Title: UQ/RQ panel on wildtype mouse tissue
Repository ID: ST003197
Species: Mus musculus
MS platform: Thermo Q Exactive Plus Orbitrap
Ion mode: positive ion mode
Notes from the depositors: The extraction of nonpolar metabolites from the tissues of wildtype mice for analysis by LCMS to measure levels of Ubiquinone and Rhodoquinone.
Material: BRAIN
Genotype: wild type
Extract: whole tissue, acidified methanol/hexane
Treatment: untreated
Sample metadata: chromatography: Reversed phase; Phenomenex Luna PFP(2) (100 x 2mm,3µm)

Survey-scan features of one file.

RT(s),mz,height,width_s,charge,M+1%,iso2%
63,878.505,2.6e4,2,-,-,-
63,600.460,3.9e4,1,-,-,-
63,773.593,7.7e4,114,-,-,-
63,880.504,5.2e4,7,-,-,-
63,741.527,3.8e4,6,-,-,-
63,777.269,3.6e4,6,-,-,-
64,817.544,2.8e4,3,-,-,-
64,890.459,2.5e4,8,-,-,-
64,858.512,7.3e4,20,-,-,-
64,928.775,4.1e4,5,-,-,-
64,820.580,8.4e4,8,-,-,-
64,792.858,3.0e4,10,-,-,-
64,858.519,7.2e4,1,-,-,-
64,902.573,2.8e4,2,-,-,-
65,867.467,3.0e4,1,-,-,-
65,844.511,2.8e4,4,-,-,-
66,910.558,4.5e4,22,-,-,-
66,866.451,3.9e4,3,-,-,-
66,811.526,2.8e4,10,-,-,-
66,742.550,3.6e4,1,-,-,-
66,857.516,2.7e4,2,-,-,-
66,941.483,2.7e4,30,-,-,-
66,803.580,5.4e4,42,-,-,-
67,777.268,3.0e4,3,-,-,-
67,685.204,2.5e4,28,-,-,-
67,610.336,3.3e4,10,-,-,-
67,831.573,5.4e4,1,-,-,-
67,850.492,2.6e4,5,-,-,-
67,856.503,5.2e4,6,-,-,-
67,835.596,4.8e4,2,-,-,-
67,861.525,3.4e4,3,-,-,-
68,830.556,1.1e5,18,-,-,-
68,874.479,3.6e4,2,-,-,-
68,817.538,2.7e4,4,-,-,-
68,819.574,2.5e4,4,-,-,-
68,822.473,2.9e4,4,-,-,-
68,765.525,4.2e4,35,-,-,-
68,861.516,2.7e4,1,-,-,-
68,867.467,2.6e4,2,-,-,-
68,928.765,3.7e4,2,-,-,-
